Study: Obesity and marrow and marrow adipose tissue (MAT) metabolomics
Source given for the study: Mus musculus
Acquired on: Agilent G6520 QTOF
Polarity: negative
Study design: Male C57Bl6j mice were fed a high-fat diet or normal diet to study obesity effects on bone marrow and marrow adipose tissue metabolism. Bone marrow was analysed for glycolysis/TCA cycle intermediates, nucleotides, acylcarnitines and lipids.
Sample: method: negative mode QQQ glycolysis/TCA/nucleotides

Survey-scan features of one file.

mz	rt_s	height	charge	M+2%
635.4	1355	5.1e2	-	-
486.3	1355	3.6e2	-	-
671.3	1355	3.3e2	-	-
786.0	1355	3.1e2	-	-
403.0	1355	2.9e2	-	-
444.2	1356	7.7e2	-	-
348.9	1356	7.2e2	-	-
197.0	1356	4.2e2	-	-
464.3	1356	4.1e2	-	-
253.0	1356	2.9e2	-	-
529.3	1357	6.0e2	-	-
419.2	1357	5.1e2	-	-
235.9	1357	4.9e2	-	-
344.0	1357	4.9e2	-	-
413.8	1357	3.5e2	-	-
579.3	1357	3.1e2	-	-
594.8	1358	3.3e2	-	-
578.8	1360	3.7e2	-	-
164.8	1361	4.8e2	-	-
404.1	1361	4.0e2	-	-
274.1	1361	3.2e2	-	-
368.9	1362	4.0e2	-	-
479.3	1363	5.3e2	-	-
460.2	1366	3.5e2	-	-
274.9	1366	3.4e2	-	-
504.3	1367	6.8e2	-	-
329.1	1367	2.7e2	-	-
403.6	1369	8.8e2	-	-
131.0	1369	3.3e2	-	-
486.1	1371	5.0e2	-	-
464.1	1371	3.1e2	-	-
380.9	1371	2.9e2	-	-
197.8	1372	6.7e2	-	-
448.0	1372	6.3e2	1	-
485.3	1372	4.1e2	-	-
445.2	1372	3.5e2	-	-
253.0	1373	3.3e2	-	-
475.3	1373	3.3e2	-	-
472.3	1374	4.3e2	-	-
500.8	1374	2.7e2	-	-
353.9	1375	3.6e2	-	-
427.0	1376	7.8e2	-	-
274.9	1376	3.4e2	-	-
502.3	1377	5.1e2	-	-
594.8	1377	3.2e2	-	-
476.8	1378	3.1e2	-	-
490.3	1381	5.8e2	-	-
638.8	1381	2.9e2	-	-
289.1	1381	2.9e2	-	-
195.8	1382	5.9e2	-	-
419.2	1382	4.6e2	-	-
499.3	1382	4.3e2	-	-
407.3	1383	8.5e2	-	-
464.3	1383	5.2e2	-	-
449.3	1383	3.5e2	-	-
173.1	1383	3.3e2	-	-
638.0	1384	5.6e2	-	-
199.8	1384	3.5e2	-	-
414.8	1384	2.9e2	-	-
291.1	1384	2.5e2	-	-
325.0	1385	9.2e2	-	-
513.3	1385	7.0e2	-	-
157.0	1385	5.2e2	-	-
270.9	1385	5.2e2	-	-
413.8	1385	3.8e2	-	-
474.3	1385	3.2e2	-	-
447.3	1385	3.0e2	-	-
373.0	1385	2.6e2	-	-
257.9	1386	9.0e2	-	-
532.3	1386	4.6e2	-	-
233.1	1386	4.5e2	-	-
253.0	1386	4.4e2	-	-
345.1	1386	3.9e2	-	-
368.9	1386	3.5e2	-	-
408.3	1386	2.9e2	-	-
211.9	1387	4.2e2	-	-
354.9	1388	3.8e2	-	-
434.3	1389	3.9e2	-	-
442.0	1390	7.2e2	-	-
637.3	1390	3.2e2	-	-
663.3	1390	2.7e2	-	-
473.9	1391	3.5e2	-	-
164.8	1394	5.5e2	-	-
536.8	1394	3.2e2	-	-
442.0	1395	5.7e2	-	-
131.0	1397	3.7e2	-	-
235.9	1398	4.1e2	-	-
476.8	1398	4.0e2	-	-
491.3	1398	3.7e2	-	-
116.1	1399	4.3e2	-	-
354.9	1399	3.9e2	-	-
329.9	1399	3.6e2	-	-
413.8	1400	4.0e2	-	-
472.2	1400	3.9e2	-	-
460.2	1401	4.5e2	-	-
474.3	1401	3.8e2	-	-
475.3	1401	3.2e2	-	-
403.0	1401	2.7e2	-	-
442.0	1403	5.9e2	-	-
594.8	1403	3.7e2	-	-
637.3	1403	3.5e2	-	-
339.0	1405	5.0e2	-	-
518.8	1405	3.8e2	-	-
291.1	1407	3.1e2	-	-
491.3	1409	4.0e2	-	-
276.9	1411	5.4e2	-	-
550.8	1411	3.7e2	-	-
408.3	1412	3.1e2	-	-
449.3	1413	3.3e2	-	-
445.2	1413	3.3e2	-	-
156.9	1413	2.9e2	-	-
235.9	1414	4.7e2	-	-
413.8	1414	3.6e2	-	-
446.2	1414	3.3e2	-	-
214.9	1415	4.1e2	-	-
486.3	1416	4.6e2	-	-
354.9	1418	3.8e2	-	-
663.3	1418	2.8e2	-	-
531.3	1420	3.1e2	-	-
327.0	1421	4.5e2	-	-
500.8	1421	3.4e2	-	-
156.9	1421	3.4e2	-	-
128.0	1422	7.8e2	-	-
532.3	1422	5.0e2	-	-
176.0	1422	4.7e2	-	-
502.3	1422	3.9e2	-	-
199.8	1422	3.7e2	-	-
419.2	1422	3.0e2	-	-
533.8	1423	4.2e2	-	-
368.9	1423	3.7e2	-	-
339.0	1424	4.6e2	-	-
635.4	1424	3.8e2	-	-
472.2	1424	3.1e2	-	-
275.0	1425	4.0e2	-	-
332.0	1426	2.9e2	-	-
169.0	1429	3.9e2	-	-
442.0	1433	4.6e2	-	-
594.8	1434	4.9e2	-	-
517.3	1434	3.3e2	-	-
419.2	1434	2.6e2	-	-
332.9	1435	5.7e2	-	-
253.0	1435	4.8e2	-	-
327.0	1435	3.6e2	-	-
500.8	1436	4.1e2	-	-
256.2	1442	3.9e2	-	-
291.1	1443	8.8e2	-	-
566.0	1443	8.0e2	-	-
373.0	1443	5.9e2	-	-
550.0	1443	5.7e2	-	-
521.0	1443	5.7e2	-	-
638.8	1443	3.1e2	-	-
131.0	1444	3.1e2	-	-
491.3	1444	3.0e2	-	-
531.3	1444	3.0e2	-	-
475.3	1444	2.9e2	-	-
214.9	1444	2.7e2	-	-
587.9	1445	5.3e2	-	-
418.2	1445	3.9e2	-	-
504.3	1446	5.8e2	-	-
339.0	1446	4.3e2	-	-
413.8	1446	3.4e2	-	-
550.8	1447	3.0e2	-	-
442.0	1450	3.3e2	-	-
414.8	1452	4.6e2	-	-
119.0	1452	3.5e2	-	-
472.3	1452	3.1e2	-	-
329.9	1452	3.1e2	-	-
253.0	1453	4.4e2	-	-
517.3	1453	4.4e2	-	-
250.0	1453	4.2e2	-	-
499.3	1453	3.7e2	-	-
327.0	1453	3.3e2	-	-
533.8	1454	4.2e2	-	-
368.9	1455	6.3e2	-	-
663.3	1459	3.0e2	-	-
136.9	1461	7.2e2	-	-
431.8	1461	4.0e2	-	-
502.3	1461	2.8e2	-	-
456.8	1462	9.3e2	-	-
233.1	1462	4.9e2	-	-
332.9	1462	3.8e2	-	-
419.2	1463	3.1e2	-	-
131.0	1464	3.4e2	-	-
316.9	1464	3.2e2	-	-
491.8	1464	3.1e2	-	-
550.8	1465	3.9e2	-	-
442.0	1465	3.1e2	-	-
455.8	1466	3.4e2	-	-
195.8	1466	3.4e2	-	-
473.8	1468	5.4e2	-	-
339.0	1469	4.6e2	-	-
486.3	1469	4.5e2	-	-
477.3	1469	4.1e2	-	-
439.9	1469	3.4e2	-	-
638.8	1470	3.0e2	-	-
353.9	1471	5.3e2	-	-
197.8	1471	5.3e2	-	-
414.8	1471	4.2e2	-	-
256.2	1471	4.0e2	-	-
327.0	1471	3.6e2	-	-
443.9	1471	3.5e2	-	-
373.0	1471	3.3e2	-	-
214.9	1472	4.7e2	-	-
431.8	1474	3.4e2	-	-
380.9	1476	3.2e2	-	-
507.0	1477	3.5e2	-	-
270.9	1478	5.6e2	-	-
348.9	1478	4.2e2	-	-
418.2	1478	3.9e2	-	-
176.0	1479	4.2e2	-	-
338.9	1480	9.7e2	-	-
197.8	1480	4.8e2	-	-
464.2	1480	3.9e2	-	-
119.0	1480	3.6e2	-	-
233.1	1481	5.5e2	-	-
443.9	1481	3.0e2	-	-
472.3	1482	5.0e2	-	-
195.8	1482	3.3e2	-	-
492.8	1482	2.5e2	-	-
156.9	1483	6.5e2	-	-
214.9	1483	4.4e2	-	-
446.2	1483	3.5e2	-	-
457.8	1483	3.3e2	-	-
419.2	1483	3.1e2	-	-
259.9	1484	8.6e2	-	-
373.0	1484	4.1e2	-	-
477.3	1484	3.9e2	-	-
440.9	1485	7.8e2	-	-
439.9	1486	3.4e2	-	-
533.8	1486	3.3e2	-	-
380.9	1489	2.6e2	-	-
473.3	1490	4.9e2	-	-
373.0	1490	4.1e2	-	-
291.1	1491	9.0e2	-	-
128.0	1491	8.5e2	-	-
582.0	1491	6.3e2	-	-
563.9	1491	5.6e2	-	-
353.9	1492	6.3e2	-	-
457.8	1492	3.8e2	-	-
502.3	1492	2.8e2	-	-
367.9	1496	7.2e2	-	-
339.0	1496	4.6e2	-	-
327.0	1496	3.9e2	-	-
197.8	1496	3.1e2	-	-
348.9	1497	4.4e2	-	-
533.8	1497	3.8e2	-	-
477.3	1497	3.3e2	-	-
59.0	1501	9.0e2	-	-
558.1	1502	3.5e2	-	-
446.2	1503	4.5e2	-	-
486.3	1503	3.8e2	-	-
257.9	1504	9.5e2	-	-
500.8	1504	4.1e2	-	-
638.8	1504	3.6e2	-	-
517.3	1504	3.5e2	-	-
413.8	1506	5.4e2	-	-
176.0	1506	5.2e2	-	-
131.0	1506	5.1e2	-	-
530.3	1506	4.2e2	-	-
373.0	1506	3.6e2	-	-
431.8	1507	4.1e2	-	-
270.9	1507	3.6e2	-	-
418.2	1507	3.0e2	-	-
119.0	1507	2.5e2	-	-
162.8	1508	8.2e2	-	-
380.9	1508	2.9e2	-	-
432.8	1510	2.9e2	-	-
59.0	1512	9.5e2	-	-
279.2	1512	3.3e2	-	-
535.8	1515	6.9e2	-	-
579.8	1516	3.6e2	-	-
443.9	1517	3.6e2	-	-
275.0	1517	3.2e2	-	-
195.8	1517	3.2e2	-	-
473.3	1517	2.8e2	-	-
414.8	1518	5.1e2	-	-
455.8	1518	4.1e2	-	-
531.3	1518	3.4e2	-	-
253.0	1519	4.7e2	-	-
529.3	1519	4.4e2	-	-
214.9	1519	4.3e2	-	-
354.9	1519	4.2e2	-	-
491.3	1519	2.9e2	-	-
357.0	1519	2.8e2	-	-
594.8	1520	6.2e2	-	-
418.2	1523	3.7e2	-	-
536.8	1524	6.0e2	-	-
339.0	1525	4.9e2	-	-
506.0	1531	6.6e2	-	-
578.8	1532	8.0e2	1	-
276.9	1533	6.9e2	-	-
505.3	1533	4.1e2	-	-
348.9	1533	3.3e2	-	-
119.0	1533	3.1e2	-	-
380.9	1534	4.3e2	-	-
595.8	1534	3.9e2	-	-
373.0	1534	3.2e2	-	-
486.3	1534	2.6e2	-	-
249.0	1535	9.8e2	-	-
173.1	1535	4.1e2	-	-
368.9	1536	5.1e2	-	-
256.2	1536	4.7e2	-	-
472.2	1536	2.6e2	-	-
331.9	1537	4.5e2	-	-
457.8	1537	4.1e2	-	-
550.8	1538	5.6e2	-	-
287.1	1538	3.8e2	-	-
197.8	1539	4.2e2	-	-
473.3	1540	3.3e2	-	-
430.8	1546	9.6e2	-	-
490.3	1546	4.4e2	-	-
197.9	1546	4.1e2	-	-
284.3	1546	4.0e2	-	-
515.3	1546	3.3e2	-	-
441.9	1548	3.0e2	-	-
327.0	1549	3.4e2	-	-
329.9	1550	3.3e2	-	-
529.3	1550	3.3e2	-	-
513.3	1550	3.3e2	-	-
492.8	1550	3.0e2	-	-
260.9	1551	6.6e2	-	-
638.8	1551	5.0e2	-	-
173.1	1551	3.8e2	-	-
287.1	1551	2.9e2	-	-
176.0	1552	4.9e2	-	-
577.8	1553	3.7e2	-	-
249.0	1555	8.1e2	-	-
119.0	1555	3.1e2	-	-
443.9	1555	2.9e2	-	-
230.9	1558	2.3e2	-	-
331.9	1559	3.4e2	-	-
354.9	1560	5.1e2	-	-
348.9	1560	3.7e2	-	-
513.3	1564	3.4e2	-	-
458.8	1564	3.4e2	-	-
595.8	1564	3.1e2	-	-
491.8	1567	3.3e2	-	-
579.8	1568	3.4e2	-	-
596.8	1568	2.5e2	-	-
284.3	1570	4.1e2	-	-
176.0	1571	4.8e2	-	-
261.1	1571	2.8e2	-	-
475.8	1573	8.5e2	-	-
155.9	1574	7.9e2	-	-
500.8	1574	4.5e2	-	-
195.8	1574	3.6e2	-	-
291.1	1574	3.6e2	-	-
515.3	1574	3.4e2	-	-
490.3	1574	3.1e2	-	-
279.2	1574	3.1e2	-	-
329.1	1574	3.0e2	-	-
490.8	1575	7.6e2	-	-
533.8	1575	4.4e2	-	-
256.2	1575	4.3e2	-	-
413.8	1575	3.8e2	-	-
368.9	1576	4.6e2	-	-
173.1	1576	3.5e2	-	-
505.3	1576	3.1e2	-	-
476.8	1578	7.7e2	-	-
380.9	1578	5.1e2	-	-
414.8	1579	4.3e2	-	-
284.3	1581	3.3e2	-	-
444.9	1585	6.3e2	-	-
331.9	1585	3.2e2	-	-
442.0	1586	3.3e2	-	-
663.3	1586	2.7e2	-	-
638.8	1587	3.2e2	-	-
313.9	1588	8.6e2	-	-
518.9	1588	5.5e2	-	-
353.9	1588	4.7e2	-	-
270.9	1588	3.7e2	-	-
233.1	1589	5.6e2	-	-
380.9	1589	5.1e2	-	-
354.9	1589	3.9e2	-	-
119.0	1589	3.6e2	-	-
432.8	1590	4.0e2	-	-
457.8	1590	2.6e2	-	-
368.9	1591	4.3e2	-	-
291.1	1591	3.4e2	-	-
635.4	1591	3.0e2	-	-
195.8	1591	2.5e2	-	-
472.2	1592	3.7e2	-	-
309.1	1594	3.2e2	-	-
261.1	1599	3.0e2	-	-
156.9	1603	6.4e2	-	-
499.3	1603	5.1e2	-	-
284.3	1604	3.3e2	-	-
59.0	1605	5.6e2	-	-
353.9	1610	3.7e2	-	-
477.3	1612	7.6e2	-	-
253.1	1613	4.6e2	-	-
326.0	1613	4.2e2	-	-
434.3	1614	6.5e2	-	-
506.3	1614	4.3e2	-	-
543.3	1614	3.8e2	-	-
231.0	1615	6.3e2	-	-
581.4	1615	3.8e2	-	-
345.1	1618	4.0e2	-	-
329.1	1618	3.5e2	-	-
279.2	1619	5.9e2	-	-
